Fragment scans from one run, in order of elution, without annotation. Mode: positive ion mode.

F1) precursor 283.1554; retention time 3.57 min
123.1139:8 140.1421:7 199.1037:6 203.1047:62 204.1057:12 205.1310:14 207.1137:6 223.0942:10 228.8914:7 270.9604:8 281.1436:10 281.1765:14 281.2220:6 283.1539:100

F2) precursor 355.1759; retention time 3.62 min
106.0723:1 227.0882:4 238.1124:2 251.1266:12 252.1358:2 275.1571:2 279.1955:1 291.1884:1 314.8755:1 322.1786:1 339.8188:1 353.1666:2 353.1921:2 355.1740:100

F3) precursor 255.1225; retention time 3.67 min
133.1013:13 140.1475:7 149.1311:8 155.0840:8 157.0987:7 160.0012:8 173.1316:8 178.9445:12 195.1379:21 195.9151:7 197.9736:7 209.0862:7 236.1631:8 255.1210:100

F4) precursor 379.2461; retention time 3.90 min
197.8138:13 223.0967:17 241.0899:14 261.1474:15 273.1466:12 291.1508:14 303.1616:17 313.1843:22 330.1002:12 331.1912:22 333.2029:12 377.1920:37 377.2246:20 379.2455:100

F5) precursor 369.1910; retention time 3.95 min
123.0829:2 167.1064:3 204.0266:3 212.0869:3 225.1546:2 241.1012:3 251.1302:2 265.1416:12 266.1416:2 285.1605:3 323.0970:2 366.2493:2 367.2295:5 369.1885:100

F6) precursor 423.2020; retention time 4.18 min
139.1261:4 142.9412:16 177.1245:4 180.1010:4 193.0672:4 220.0621:4 220.9369:4 309.1456:5 323.1868:4 361.2352:6 385.0868:10 404.2407:4 421.2550:25 423.2009:100

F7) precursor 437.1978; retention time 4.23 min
173.9364:7 202.1370:7 243.0981:8 270.8817:7 287.1235:7 308.1958:7 321.1397:7 334.1301:7 359.0030:7 365.8573:9 368.1374:8 393.2234:12 434.0552:7 437.1948:100

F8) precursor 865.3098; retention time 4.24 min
175.1091:3 269.1386:3 284.9927:3 315.2427:4 351.2504:3 390.2184:3 437.1916:100 437.7827:3 438.1960:38 439.1988:20 453.1777:5 458.1149:3 474.8275:4 587.0092:4

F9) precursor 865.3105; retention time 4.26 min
235.0876:2 388.9575:2 435.7530:2 437.1928:100 437.3326:2 438.1954:31 438.5327:2 439.1965:11 440.1985:3 445.1302:2 453.1686:7 454.1644:5 579.1995:2 764.0948:3

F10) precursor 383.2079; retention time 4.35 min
70.0020:8 95.0549:5 149.0246:6 175.0748:7 205.1333:6 239.2253:5 265.1408:8 301.2140:5 343.0918:7 364.8567:6 373.1339:6 381.2135:8 381.2470:7 383.2054:100

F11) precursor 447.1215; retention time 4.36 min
109.1174:26 131.0853:30 141.9930:22 149.0659:21 158.9668:25 184.9977:29 219.0974:39 365.0354:21 365.1995:55 385.0854:25 426.0767:28 429.1173:67 445.1258:39 447.1175:100

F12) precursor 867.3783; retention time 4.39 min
191.0040:2 239.0961:3 251.0600:2 297.8109:2 437.1934:60 438.1962:18 439.1960:5 451.9926:3 452.1068:3 452.2888:2 453.1674:100 454.1690:22 455.1678:15 624.2398:2

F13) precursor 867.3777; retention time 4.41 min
173.0136:2 194.0833:2 207.1422:2 417.1757:2 437.1929:30 438.1975:11 439.2020:2 453.1679:100 454.1687:30 455.1691:13 456.1728:2 498.0205:2 568.8087:1 597.8555:1

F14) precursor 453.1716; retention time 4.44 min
181.1172:5 198.0770:6 235.1270:4 275.0214:6 323.1184:6 336.2615:5 351.1718:5 358.1923:7 383.2104:5 390.3243:5 451.1010:32 451.2172:6 451.3070:5 453.1684:100

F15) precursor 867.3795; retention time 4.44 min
300.1095:1 350.2995:1 437.1920:15 438.1964:8 439.2155:2 453.1665:100 453.2840:2 454.1708:26 455.1683:11 456.1623:4 551.1190:1 555.3651:2 648.2657:1 772.4794:1

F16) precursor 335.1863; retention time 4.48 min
93.0821:13 139.1096:7 159.0776:7 199.0139:8 207.1350:12 210.1928:10 257.1068:8 265.0921:7 268.1795:7 302.2271:8 323.0401:9 333.2041:14 333.2430:8 335.1830:100

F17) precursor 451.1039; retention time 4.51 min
110.0216:4 180.0315:4 286.1330:4 341.0564:4 373.2044:4 383.0062:4 383.2066:6 390.1046:4 391.3517:4 407.0782:4 410.2172:5 426.1016:4 432.9614:4 451.0986:100

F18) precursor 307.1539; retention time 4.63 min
145.0976:7 170.0003:7 190.0972:8 193.0807:9 207.1048:8 209.0370:7 209.0715:9 237.1517:7 241.0995:12 305.1536:10 305.1801:11 305.2105:11 305.2404:8 307.1523:100

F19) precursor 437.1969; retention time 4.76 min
97.0994:4 125.0560:3 132.9835:3 241.1099:3 253.1234:3 268.9785:3 321.0112:3 327.1581:3 328.9044:4 355.1441:3 356.1463:3 434.3537:5 435.2281:5 437.1933:100

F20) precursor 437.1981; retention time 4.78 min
95.0820:6 224.0002:5 234.9042:6 306.1792:7 313.9045:6 323.1792:6 328.7165:6 331.8920:6 339.1545:5 371.8890:5 394.1478:7 435.1773:9 435.2832:9 437.1929:100

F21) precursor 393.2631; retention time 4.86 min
113.0652:11 118.0025:9 151.0382:12 168.0742:13 235.1239:10 261.1514:22 276.8696:13 279.1527:16 323.1781:12 330.0603:10 347.1882:16 348.1852:16 391.2104:10 393.2622:100

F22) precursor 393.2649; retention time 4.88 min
107.9707:6 149.0222:6 185.1223:7 192.1225:8 197.0868:7 200.8910:6 221.1203:11 261.1458:11 279.1556:9 373.1302:8 376.1234:6 389.2401:7 391.0193:7 393.2615:100

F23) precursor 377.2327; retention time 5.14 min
189.0395:6 216.1304:7 221.1141:33 262.9768:6 275.1653:8 291.1609:9 333.1669:7 334.1749:7 344.2909:7 345.2097:7 353.2038:6 375.1638:8 375.2121:20 377.2275:100

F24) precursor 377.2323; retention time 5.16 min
101.0575:10 128.9542:10 149.0566:13 181.0931:10 221.1123:59 233.1292:11 275.1612:18 290.1920:10 321.1181:11 334.1721:12 345.2004:14 375.1748:20 375.2106:17 377.2317:100

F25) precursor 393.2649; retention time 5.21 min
141.0650:1 149.0206:2 157.1158:1 168.0818:1 191.0675:1 293.2095:1 324.2148:1 355.1784:1 358.2383:1 365.1158:1 390.2564:1 391.2132:2 391.2596:2 393.2618:100

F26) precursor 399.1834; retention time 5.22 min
265.1448:8 266.1464:8 273.1043:8 280.1004:7 315.1863:10 321.2328:8 325.9948:9 335.0771:8 341.1191:7 346.8481:8 354.1776:8 370.9769:9 397.2224:100 399.1812:19

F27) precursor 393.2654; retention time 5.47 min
117.0316:11 165.0365:12 193.0835:12 228.1509:11 285.9576:11 293.2569:13 294.2117:12 301.9881:11 318.2107:14 343.1837:11 355.1921:11 363.3373:10 391.1993:16 393.2630:100

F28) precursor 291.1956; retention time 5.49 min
106.0847:7 113.0633:7 123.0742:7 160.0632:7 177.0901:8 189.1355:7 193.0921:7 221.9410:7 247.1680:7 249.1817:7 253.0540:7 253.0934:14 275.2075:7 291.1934:100

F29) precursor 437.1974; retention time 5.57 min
139.1143:7 153.1246:7 177.0688:9 195.1385:8 337.1565:7 359.2312:7 369.2304:7 371.1642:9 376.2623:8 391.1350:7 392.2340:7 435.2170:7 435.2690:7 437.1940:100

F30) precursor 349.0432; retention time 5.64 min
131.0967:3 167.0678:3 169.1037:3 186.0141:100 187.0155:7 188.0103:11 269.2084:4 279.1362:3 291.0726:3 313.1902:3 315.1971:4 347.2212:6 347.2503:3 349.0396:45

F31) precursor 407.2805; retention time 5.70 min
148.0882:8 161.0037:8 247.0793:9 249.1429:6 279.2326:7 297.2315:6 307.1811:7 309.2005:20 310.2068:15 345.2111:7 359.2592:7 361.2236:7 387.1458:7 407.2763:100

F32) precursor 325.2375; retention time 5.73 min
125.0961:9 155.1010:9 177.1297:14 230.2000:8 231.1704:10 237.0967:8 249.1870:10 281.2185:8 294.2802:8 305.2478:8 320.8473:8 323.1835:52 323.2219:12 325.2361:100

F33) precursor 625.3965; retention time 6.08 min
145.1239:8 200.0989:8 203.0688:7 211.1053:8 213.1548:8 221.1970:9 289.1909:8 422.0678:8 442.6597:9 445.8521:8 493.4292:8 591.9278:8 623.3244:7 625.3887:100

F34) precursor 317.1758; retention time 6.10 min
53.0822:13 119.0869:15 122.0701:15 139.0399:16 175.0714:27 203.0669:100 204.0692:13 217.0821:18 221.0815:15 242.2812:13 271.1295:31 301.2144:19 315.1922:70 317.1717:51

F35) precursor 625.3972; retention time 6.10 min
189.0504:4 193.0890:5 201.0545:5 217.0810:5 226.9530:5 231.1096:5 241.1004:6 253.0726:6 303.1686:5 305.1645:5 326.8175:5 340.1816:5 569.9291:5 625.3911:100

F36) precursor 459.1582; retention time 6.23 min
151.0726:6 239.1237:6 292.2012:8 305.1405:9 350.1917:6 375.2093:10 377.2265:15 378.2365:8 392.0764:6 441.3044:6 457.1555:100 457.2198:9 457.3375:8 459.1526:80

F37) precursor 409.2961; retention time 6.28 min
141.9930:5 158.9696:4 249.1412:7 276.1317:5 287.1774:5 329.2026:5 331.2204:5 342.1008:5 371.1640:6 385.7061:5 400.0337:5 407.1871:8 407.2713:15 409.2928:100

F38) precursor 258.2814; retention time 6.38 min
123.1203:5 132.9902:4 135.0802:4 175.1219:5 185.7860:5 192.1828:4 207.1763:6 214.0680:5 240.2669:5 241.1497:4 246.1421:6 256.1370:4 256.3003:45 258.2790:100

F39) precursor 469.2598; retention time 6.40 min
211.0563:9 237.0997:10 253.1804:11 266.9552:9 268.9589:9 285.0732:11 348.2241:10 353.1709:100 354.1799:32 368.2480:10 391.2136:9 467.3071:9 467.3625:10 469.2533:16

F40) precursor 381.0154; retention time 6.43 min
128.9566:11 149.0942:13 154.0409:13 181.0459:11 186.0145:26 197.0773:31 217.9862:46 219.9844:21 247.1616:11 279.1219:27 317.0683:27 318.0655:10 379.2326:11 379.2816:100

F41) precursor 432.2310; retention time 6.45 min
107.0131:11 117.0747:9 135.0826:9 177.0909:8 194.1157:14 250.1398:8 263.1672:8 273.0511:8 290.2209:7 363.2519:10 411.2372:7 413.1850:8 416.3184:8 432.2281:100

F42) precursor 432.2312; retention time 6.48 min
80.0097:4 150.0590:4 164.1122:4 175.1116:4 207.0992:6 229.9644:3 285.0698:4 331.1298:4 396.2491:10 397.1273:4 400.0257:4 400.1531:3 409.2217:4 432.2264:100

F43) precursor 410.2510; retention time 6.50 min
147.0799:10 182.0721:9 183.0585:30 184.0659:14 185.0561:11 200.0854:23 226.0575:8 343.2241:10 371.1699:14 378.2192:100 379.2233:32 380.2185:35 380.2880:8 381.2182:9

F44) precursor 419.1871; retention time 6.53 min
119.0752:7 160.9001:6 161.0895:7 168.0707:6 183.0428:8 204.1140:7 290.2557:8 316.1902:6 319.1950:8 321.2371:15 322.2475:8 343.2244:6 350.8995:6 419.1829:100

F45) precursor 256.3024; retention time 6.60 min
111.1163:3 127.0764:2 151.1144:3 182.1073:3 187.8377:3 191.1831:3 197.0228:3 202.0269:3 207.1712:2 211.1348:3 234.0819:3 241.1535:3 243.0798:3 256.2999:100

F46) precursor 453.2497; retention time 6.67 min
94.9811:6 129.1080:6 153.0901:7 155.0298:6 207.1336:14 221.1469:9 224.1076:8 261.1274:6 269.0999:100 270.0990:19 339.1548:6 372.3384:6 419.2530:10 453.2459:11

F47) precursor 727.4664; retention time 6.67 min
112.1212:10 169.0727:9 190.1028:9 219.0979:9 285.0800:9 287.1470:11 387.2556:8 389.2753:8 399.1862:9 451.2142:9 456.3152:8 714.3224:9 724.2531:9 727.4607:100

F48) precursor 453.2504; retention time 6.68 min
204.0942:5 224.0898:4 269.0340:5 269.0989:100 270.1027:30 343.1840:4 353.1457:6 358.0569:4 409.1842:4 419.2403:4 420.7526:5 427.2283:4 451.3073:4 453.2475:9

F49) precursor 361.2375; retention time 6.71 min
127.0246:3 140.0595:3 158.9682:3 191.0684:5 215.1455:4 220.1505:4 221.9496:4 231.0944:6 245.1107:7 301.1406:3 301.1794:4 342.2185:5 359.2166:9 361.2346:100

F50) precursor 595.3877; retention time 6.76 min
201.0689:10 217.1254:9 239.1023:10 257.1049:8 271.1112:8 294.2155:8 296.2571:9 371.1798:8 434.2627:9 441.2879:8 479.2486:9 511.2775:8 545.3969:10 595.3810:100

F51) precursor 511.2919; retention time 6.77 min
111.1204:9 199.1262:8 223.1304:10 255.1169:11 289.1642:9 295.1380:9 361.2300:9 372.8689:8 443.1546:9 501.3354:9 508.3332:13 509.2806:10 509.3305:11 511.2872:100

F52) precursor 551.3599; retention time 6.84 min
129.0853:3 171.0608:4 186.0819:4 189.1735:3 199.0937:4 218.0381:3 253.1042:3 287.1401:5 315.9460:3 413.2455:3 425.2161:3 465.2457:9 477.5415:3 551.3546:100

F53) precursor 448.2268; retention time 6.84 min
133.0844:8 157.1030:6 181.0940:5 192.0974:6 198.1330:6 220.9751:5 246.1142:6 269.0926:7 341.1992:6 369.1841:6 425.3290:6 446.2841:24 446.3693:7 448.2231:100

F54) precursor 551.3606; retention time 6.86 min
134.0923:2 140.0527:2 186.0876:4 215.0891:2 255.1226:2 311.2800:2 352.8328:2 409.0210:2 413.7806:2 418.8894:2 425.2138:4 432.1916:2 465.2457:4 551.3558:100

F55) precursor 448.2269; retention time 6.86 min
156.0721:4 199.9754:5 235.0511:4 263.1644:4 273.1404:4 329.1683:5 353.2155:4 382.3328:5 389.2365:5 412.2354:6 413.2585:4 446.2511:4 446.2950:9 448.2234:100

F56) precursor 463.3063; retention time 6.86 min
133.1030:10 134.0957:7 135.0990:7 156.0721:7 178.9980:8 188.0542:7 219.0977:17 221.1193:8 222.0896:7 223.0972:23 242.9726:7 244.9707:8 347.1944:11 463.3001:100

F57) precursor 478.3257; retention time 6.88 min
170.9828:4 189.1301:5 192.9843:4 247.0867:4 261.1439:4 293.1754:4 330.2055:4 341.1963:4 434.2585:8 435.2586:6 435.3047:4 449.2889:6 460.4913:4 478.3213:100

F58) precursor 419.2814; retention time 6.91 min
112.0497:4 127.0376:4 142.0808:3 166.0918:3 189.0181:3 221.1115:4 265.0240:3 293.1362:5 306.2054:4 333.1711:6 335.2151:3 337.2407:4 402.6616:3 419.2766:100

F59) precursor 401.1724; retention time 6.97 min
105.0661:17 117.0697:16 119.0839:15 135.0780:14 135.1151:20 161.1325:16 165.1261:12 239.0529:12 239.1775:14 275.2000:100 276.2036:25 303.2304:78 304.2244:23 321.2413:18

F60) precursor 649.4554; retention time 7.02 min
161.0567:8 181.1602:12 221.0788:8 331.2215:16 332.2191:14 341.2048:9 361.2350:9 363.2086:10 371.2063:9 475.1006:10 483.1559:9 521.7941:8 612.8793:8 649.4515:100

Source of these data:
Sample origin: Cyanobacteria
Mass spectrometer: maXis
Preparation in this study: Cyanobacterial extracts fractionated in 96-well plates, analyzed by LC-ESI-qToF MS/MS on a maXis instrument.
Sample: method: LC-ESI-qToF MS/MS, maXis
Project: Cyanobacteria
